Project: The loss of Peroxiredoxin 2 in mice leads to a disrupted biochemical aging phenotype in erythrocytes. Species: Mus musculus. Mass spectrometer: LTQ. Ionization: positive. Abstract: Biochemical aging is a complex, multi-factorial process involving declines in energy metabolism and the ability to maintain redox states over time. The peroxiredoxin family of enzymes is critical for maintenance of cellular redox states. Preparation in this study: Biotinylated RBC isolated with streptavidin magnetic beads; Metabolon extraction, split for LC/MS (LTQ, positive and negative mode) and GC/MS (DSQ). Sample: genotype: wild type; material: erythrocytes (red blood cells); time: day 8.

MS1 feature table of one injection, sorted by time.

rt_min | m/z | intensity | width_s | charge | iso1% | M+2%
0.63 | 866.5 | 2.2e4 | 2 | - | - | -
0.63 | 934.5 | 1.9e4 | 2 | - | - | -
0.63 | 904.4 | 1.9e4 | 4 | 1 | 27 | -
0.63 | 640.6 | 1.7e4 | 3 | 1 | 61 | -
0.63 | 702.6 | 1.5e4 | 2 | - | - | -
0.63 | 770.6 | 1.4e4 | 3 | - | - | -
0.63 | 816.4 | 1.3e4 | 2 | - | - | -
0.63 | 652.6 | 1.1e4 | 3 | - | - | -
0.63 | 596.5 | 1.0e4 | 3 | - | - | -
0.63 | 740.5 | 9.5e3 | 3 | - | - | -
0.63 | 814.4 | 8.3e3 | 2 | - | - | -
0.63 | 995.7 | 7.3e3 | 1 | - | - | -
0.64 | 426.7 | 6.9e4 | 3 | - | - | -
0.64 | 646.5 | 6.7e4 | 3 | 1 | 30 | -
0.64 | 358.7 | 6.4e4 | 3 | 1 | 13 | -
0.64 | 850.4 | 6.2e4 | 2 | 1 | 20 | -
0.64 | 362.8 | 6.2e4 | 5 | - | - | -
0.64 | 818.5 | 5.9e4 | 3 | 1 | 26 | -
0.64 | 902.4 | 5.7e4 | 3 | - | - | -
0.64 | 650.6 | 5.4e4 | 4 | - | - | -
0.64 | 684.6 | 4.6e4 | 3 | 1 | 12 | -
0.64 | 716.5 | 4.1e4 | 3 | - | - | -
0.64 | 632.5 | 4.0e4 | 3 | 1 | 30 | -
0.64 | 784.5 | 4.0e4 | 3 | - | - | -
0.64 | 648.6 | 3.8e4 | 3 | 1 | 36 | -
0.64 | 918.3 | 3.7e4 | 2 | - | - | -
0.64 | 496.7 | 3.4e4 | 3 | - | - | -
0.64 | 836.4 | 3.3e4 | 2 | 1 | 12 | -
0.64 | 800.5 | 3.3e4 | 2 | 1 | 72 | -
0.64 | 768.5 | 3.2e4 | 3 | 1 | 31 | -
0.64 | 730.4 | 3.1e4 | 2 | 1 | 38 | -
0.64 | 664.5 | 2.9e4 | 2 | - | - | -
0.64 | 868.5 | 2.5e4 | 2 | - | - | -
0.64 | 428.7 | 2.4e4 | 4 | - | - | -
0.64 | 360.8 | 2.4e4 | 3 | - | - | -
0.64 | 662.6 | 2.4e4 | 2 | - | - | -
0.64 | 820.5 | 2.0e4 | 5 | - | - | -
0.64 | 938.5 | 1.8e4 | 2 | - | - | -
0.64 | 920.7 | 1.7e4 | 2 | 1 | 47 | -
0.64 | 808.6 | 1.7e4 | 1 | 1 | 57 | -
0.64 | 675.7 | 1.7e4 | 2 | - | - | -
0.64 | 692.7 | 1.6e4 | 2 | - | - | -
0.64 | 690.6 | 1.5e4 | 3 | - | - | -
0.64 | 380.8 | 1.5e4 | 4 | - | - | -
0.64 | 141.2 | 1.5e4 | 8 | - | - | -
0.64 | 607.5 | 1.4e4 | 2 | - | - | -
0.64 | 792.6 | 1.2e4 | 4 | 1 | 70 | -
0.64 | 673.6 | 1.1e4 | 3 | - | - | -
0.64 | 775.5 | 1.0e4 | 2 | - | - | -
0.64 | 625.9 | 1.0e4 | 3 | - | - | -
0.64 | 861.8 | 9.8e3 | 2 | - | - | -
0.64 | 893.5 | 9.7e3 | 2 | 1 | 79 | -
0.64 | 624.6 | 9.1e3 | 4 | - | - | -
0.64 | 987.3 | 8.5e3 | 2 | - | - | -
0.64 | 623.6 | 8.2e3 | 3 | - | - | -
0.64 | 927.6 | 7.8e3 | 2 | - | - | -
0.64 | 742.6 | 7.3e3 | 3 | - | - | -
0.64 | 723.3 | 7.1e3 | 2 | - | - | -
0.64 | 944.6 | 7.0e3 | 2 | - | - | -
0.64 | 125.0 | 6.1e4 | 3 | - | - | -
0.64 | 886.5 | 4.9e4 | 3 | - | - | -
0.64 | 700.5 | 4.1e4 | 3 | 1 | 29 | -
0.64 | 852.4 | 4.0e4 | 2 | - | - | -
0.64 | 870.5 | 3.8e4 | 4 | - | - | -
0.64 | 732.5 | 2.9e4 | 3 | - | - | -
0.64 | 566.7 | 2.7e4 | 5 | - | - | -
0.64 | 442.6 | 2.5e4 | 3 | - | - | -
0.64 | 580.6 | 2.5e4 | 3 | - | - | -
0.64 | 758.6 | 2.3e4 | 2 | 1 | 53 | -
0.64 | 674.7 | 2.0e4 | 2 | - | - | -
0.64 | 594.6 | 1.9e4 | 3 | 1 | 37 | -
0.64 | 920.3 | 1.9e4 | 3 | - | - | -
0.64 | 572.6 | 1.9e4 | 2 | - | - | -
0.64 | 842.5 | 1.9e4 | 3 | - | - | -
0.64 | 954.4 | 1.8e4 | 2 | - | - | -
0.64 | 604.4 | 1.8e4 | 1 | - | - | -
0.64 | 735.8 | 1.8e4 | 3 | - | - | -
0.64 | 706.6 | 1.7e4 | 3 | - | - | -
0.64 | 659.6 | 1.6e4 | 3 | - | - | -
0.64 | 708.7 | 1.6e4 | 3 | 1 | 46 | -
0.64 | 919.6 | 1.4e4 | 3 | - | - | -
0.64 | 565.7 | 1.4e4 | 2 | - | - | -
0.64 | 810.6 | 1.4e4 | 2 | - | - | -
0.64 | 526.5 | 1.3e4 | 3 | - | - | -
0.64 | 756.7 | 1.2e4 | 4 | - | - | -
0.64 | 776.5 | 1.2e4 | 2 | - | - | -
0.64 | 495.7 | 1.2e4 | 4 | - | - | -
0.64 | 554.5 | 1.2e4 | 2 | - | - | -
0.64 | 774.6 | 1.0e4 | 4 | - | - | -
0.64 | 503.8 | 8.5e3 | 3 | - | - | -
0.64 | 610.7 | 8.4e3 | 1 | - | - | -
0.64 | 791.6 | 8.4e3 | 3 | - | - | -
0.64 | 926.5 | 8.0e3 | 3 | - | - | -
0.64 | 672.6 | 8.0e3 | 2 | - | - | -
0.64 | 790.5 | 7.8e3 | 2 | - | - | -
0.64 | 824.4 | 7.3e3 | 2 | - | - | -
0.64 | 570.9 | 6.9e3 | 2 | - | - | -
0.64 | 694.6 | 6.9e3 | 2 | - | - | -
0.65 | 211.2 | 5.6e4 | 4 | - | - | -
0.65 | 220.1 | 4.4e4 | 1 | - | - | -
